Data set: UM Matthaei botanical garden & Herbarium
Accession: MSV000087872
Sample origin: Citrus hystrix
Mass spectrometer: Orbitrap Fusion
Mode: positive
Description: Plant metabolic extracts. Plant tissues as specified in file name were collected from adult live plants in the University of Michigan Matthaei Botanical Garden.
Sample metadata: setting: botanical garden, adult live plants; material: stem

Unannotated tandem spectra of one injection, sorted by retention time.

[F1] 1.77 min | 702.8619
(90.977 112) | (158.964 194) | (226.951 999) | (294.938 47) | (362.925 171) | (430.913 39).

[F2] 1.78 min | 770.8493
(90.977 115) | (158.964 166) | (226.951 999) | (294.938 60) | (362.926 256) | (430.913 114).

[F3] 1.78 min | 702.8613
(90.977 95) | (158.964 164) | (226.951 999) | (294.938 54) | (362.925 175) | (430.912 48).

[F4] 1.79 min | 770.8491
(158.964 115) | (226.951 999) | (294.938 86) | (362.925 435) | (430.913 317) | (498.899 34) | (566.888 20).

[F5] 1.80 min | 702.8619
(74.088 61) | (90.977 102) | (104.111 65) | (158.964 131) | (165.893 73) | (185.064 71) | (226.951 999) | (362.927 180).

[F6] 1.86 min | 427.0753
(189.007 78) | (201.007 112) | (219.017 89) | (243.017 158) | (261.028 999) | (265.022 152) | (273.029 97) | (279.039 592) | (291.039 126) | (321.049 326) | (337.077 129) | (337.119 94) | (351.057 79) | (427.074 143).

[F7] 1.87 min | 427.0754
(155.966 65) | (170.996 75) | (189.006 90) | (201.007 118) | (237.027 73) | (243.016 94) | (261.028 999) | (265.023 141) | (273.029 69) | (279.038 508) | (291.038 194) | (321.049 319) | (351.062 64) | (427.073 203).

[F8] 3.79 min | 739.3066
(52.899 39) | (58.066 999) | (131.856 44) | (177.054 217) | (178.145 43) | (205.134 66) | (227.937 55) | (337.120 107) | (337.172 49) | (337.270 52) | (547.948 56) | (739.306 183).

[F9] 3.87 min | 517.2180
(58.066 999) | (151.039 97) | (160.076 47) | (201.055 28) | (205.133 86) | (295.082 24) | (310.107 270) | (377.122 20) | (472.162 24) | (517.219 505).

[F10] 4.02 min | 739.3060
(58.066 999) | (160.076 78) | (177.054 204) | (205.133 90) | (334.105 31) | (472.174 22) | (640.118 24) | (691.265 20) | (739.307 274).

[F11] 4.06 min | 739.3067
(58.066 999) | (137.060 29) | (160.076 69) | (177.054 294) | (205.133 103) | (325.106 20) | (496.156 20) | (607.313 20) | (739.307 261).

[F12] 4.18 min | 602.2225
(167.071 30) | (207.065 67) | (234.112 999) | (396.165 482) | (602.222 323).

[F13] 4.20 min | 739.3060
(58.066 999) | (160.076 75) | (177.054 249) | (179.070 25) | (205.133 89) | (739.306 222).

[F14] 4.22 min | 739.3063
(58.066 999) | (160.076 75) | (177.055 230) | (179.069 24) | (205.133 100) | (334.108 21) | (739.305 260).

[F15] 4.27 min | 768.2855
(177.054 189) | (233.104 213) | (234.112 999) | (336.997 27) | (337.029 31) | (360.110 24) | (380.245 26) | (396.165 238) | (483.238 24) | (571.204 183) | (667.256 30) | (720.266 45) | (745.689 48) | (768.284 90).

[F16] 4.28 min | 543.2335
(58.066 372) | (112.138 20) | (130.171 19) | (160.076 42) | (175.076 40) | (177.054 132) | (220.794 23) | (245.025 23) | (283.886 25) | (336.122 57) | (422.127 26) | (471.283 27) | (543.240 999).

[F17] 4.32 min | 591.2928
(58.066 999) | (146.060 31) | (160.075 154) | (161.096 38) | (165.091 70) | (205.134 146) | (207.065 56) | (207.101 44) | (212.205 25) | (229.163 27) | (384.179 31) | (591.293 683).

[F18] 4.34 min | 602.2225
(207.065 57) | (234.112 999) | (396.165 422) | (602.222 297).

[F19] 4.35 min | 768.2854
(177.054 212) | (233.104 191) | (234.112 999) | (396.165 227) | (571.204 201) | (720.263 51) | (768.284 86).

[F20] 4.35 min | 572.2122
(177.054 42) | (234.112 999) | (396.164 397) | (572.211 292).

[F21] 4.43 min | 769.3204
(58.066 999) | (136.906 33) | (160.075 75) | (177.054 51) | (205.050 49) | (205.133 54) | (207.065 155) | (231.065 33) | (233.104 64) | (234.112 234) | (235.115 113) | (396.162 58) | (397.168 59) | (769.322 136).

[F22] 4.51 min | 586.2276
(175.039 39) | (207.065 209) | (218.117 144) | (380.170 999) | (586.226 162).

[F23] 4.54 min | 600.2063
(120.021 28) | (125.125 25) | (165.091 65) | (183.101 37) | (189.080 30) | (207.065 165) | (232.096 999) | (292.871 28) | (318.117 28) | (394.149 464) | (470.797 30) | (600.201 203).

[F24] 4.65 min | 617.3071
(58.066 999) | (125.060 44) | (143.070 29) | (146.060 39) | (160.076 75) | (173.096 37) | (191.107 25) | (195.163 22) | (205.135 140) | (215.106 27) | (237.920 21) | (268.037 21) | (410.196 36) | (617.303 786).

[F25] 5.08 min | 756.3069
(137.059 114) | (201.054 158) | (231.065 25) | (305.080 213) | (307.095 55) | (319.098 27) | (325.106 438) | (337.106 999) | (339.122 26) | (355.117 350) | (469.149 47) | (487.160 41) | (499.158 36) | (517.171 114).

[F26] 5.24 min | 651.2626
(64.954 50) | (92.942 52) | (127.039 106) | (165.091 86) | (205.761 64) | (207.064 141) | (248.012 58) | (337.255 85) | (337.289 59) | (345.095 283) | (377.844 57) | (466.209 64) | (539.988 58) | (651.260 999).

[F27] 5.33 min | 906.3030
(134.060 999) | (152.071 134) | (296.113 147) | (337.249 69) | (337.282 99) | (337.324 55) | (745.651 104) | (745.772 100) | (767.701 61) | (828.599 70).

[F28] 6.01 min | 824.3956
(135.090 56) | (285.826 56) | (337.294 69) | (337.332 226) | (450.745 52) | (513.468 63) | (515.780 54) | (550.004 64) | (654.066 60) | (671.170 70) | (745.777 132) | (800.898 62) | (824.394 999).

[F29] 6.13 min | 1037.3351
(143.855 30) | (211.890 29) | (282.108 96) | (337.327 42) | (337.363 68) | (444.161 208) | (486.173 378) | (508.239 34) | (512.152 45) | (530.163 999) | (532.592 30) | (604.711 33) | (620.252 34) | (745.593 39).

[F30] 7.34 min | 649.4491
(59.050 68) | (119.000 40) | (177.088 999) | (193.119 414) | (207.099 526) | (223.130 943) | (253.140 531) | (269.171 128) | (299.182 83) | (307.185 41) | (356.257 38) | (386.408 47) | (472.457 42) | (646.109 40).
